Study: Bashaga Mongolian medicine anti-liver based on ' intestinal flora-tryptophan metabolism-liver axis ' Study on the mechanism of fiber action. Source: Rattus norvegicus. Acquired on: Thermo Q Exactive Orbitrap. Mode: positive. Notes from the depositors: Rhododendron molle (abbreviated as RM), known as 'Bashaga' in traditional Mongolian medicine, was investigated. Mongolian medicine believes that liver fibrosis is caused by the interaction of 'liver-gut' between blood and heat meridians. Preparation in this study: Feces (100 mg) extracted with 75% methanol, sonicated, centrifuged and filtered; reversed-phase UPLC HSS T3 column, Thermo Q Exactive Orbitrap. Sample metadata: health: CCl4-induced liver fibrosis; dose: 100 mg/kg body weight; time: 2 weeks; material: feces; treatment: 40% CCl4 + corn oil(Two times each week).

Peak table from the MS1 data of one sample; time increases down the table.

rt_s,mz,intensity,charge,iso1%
95,134.0813,1.4e6,-,-
95,166.0533,9.6e5,-,-
95,146.0812,7.9e5,-,-
95,114.0553,4.4e5,-,-
95,421.0193,4.1e5,-,-
95,130.0614,3.4e5,-,-
95,234.1084,3.2e5,-,-
95,224.5999,3.0e5,-,-
95,177.0871,2.7e5,-,-
95,216.9794,2.5e5,-,-
95,139.5311,2.0e5,-,-
95,220.0816,1.8e5,-,-
95,282.1185,1.7e5,-,-
97,246.1812,1.8e6,1,15
97,240.9560,1.2e6,-,-
97,132.9584,8.6e5,-,-
97,176.1282,8.5e5,-,-
97,263.9928,8.4e5,-,-
97,246.0059,5.4e5,-,-
97,219.0350,5.4e5,-,-
97,291.1372,4.8e5,-,-
97,325.0214,3.4e5,-,-
97,243.1451,3.3e5,-,-
97,254.9807,3.2e5,-,-
97,203.9717,3.1e5,-,-
97,233.1607,3.0e5,-,-
97,154.0532,3.0e5,-,-
97,158.0812,2.9e5,-,-
97,352.0322,2.6e5,-,-
97,234.0972,2.4e5,-,-
97,191.1026,2.1e5,-,-
97,190.9638,2.1e5,-,-
97,129.0660,2.1e5,-,-
97,293.1342,2.0e5,-,-
97,128.9636,1.7e5,-,-
99,265.0005,2.0e6,-,-
99,186.9688,1.8e6,-,-
99,133.0596,1.5e6,-,-
99,175.1078,1.2e6,-,-
99,355.0319,1.1e6,-,-
99,173.0422,1.1e6,-,-
99,222.9899,1.1e6,-,-
99,206.9950,9.3e5,-,-
99,178.0198,9.3e5,-,-
99,204.9794,8.1e5,-,-
99,248.9895,7.4e5,-,-
99,277.1393,6.8e5,-,-
99,144.9584,6.1e5,-,-
99,235.0125,5.5e5,-,-
99,216.1230,5.2e5,-,-
99,133.0496,5.0e5,-,-
99,297.1443,4.3e5,-,-
99,234.1336,4.1e5,-,-
99,189.0870,3.9e5,-,-
99,115.0393,3.6e5,-,-
99,118.1230,3.6e5,-,-
99,168.0867,3.2e5,-,-
99,402.1617,3.2e5,-,-
99,262.1032,3.0e5,-,-
99,249.9772,2.8e5,-,-
99,248.1241,2.6e5,-,-
99,163.0600,2.4e5,-,-
99,156.9584,2.3e5,-,-
99,185.9849,2.2e5,-,-
99,160.9532,2.2e5,-,-
99,192.0868,2.1e5,-,-
99,185.9610,2.1e5,-,-
99,150.0760,2.1e5,-,-
99,169.0146,2.1e5,-,-
99,294.9746,1.9e5,-,-
99,267.9747,1.9e5,-,-
99,116.9653,1.7e5,-,-
99,249.9878,1.7e5,-,-
99,191.0663,1.6e5,-,-
101,104.0711,2.1e6,-,-
101,175.0714,1.8e6,-,-
101,155.9746,1.5e6,-,-
101,164.9845,1.5e6,-,-
101,132.0771,1.2e6,-,-
101,365.1053,9.3e5,-,-
101,360.1500,8.0e5,-,-
101,232.9742,7.8e5,-,-
101,205.0819,6.0e5,-,-
101,221.1131,4.7e5,-,-
101,266.1234,4.2e5,-,-
101,162.0761,4.1e5,-,-
101,184.9533,2.7e5,-,-
101,167.9744,2.7e5,-,-
101,235.0923,2.6e5,-,-
101,100.0762,2.3e5,-,-
101,391.0087,2.3e5,-,-
101,227.9951,1.7e5,-,-
103,443.0478,1.4e6,-,-
103,186.0761,1.2e6,-,-
103,244.0791,8.3e5,-,-
103,154.0840,8.0e5,-,-
103,322.0217,6.1e5,-,-
103,144.0657,5.9e5,-,-
103,215.9954,5.8e5,-,-
103,397.0425,5.6e5,-,-
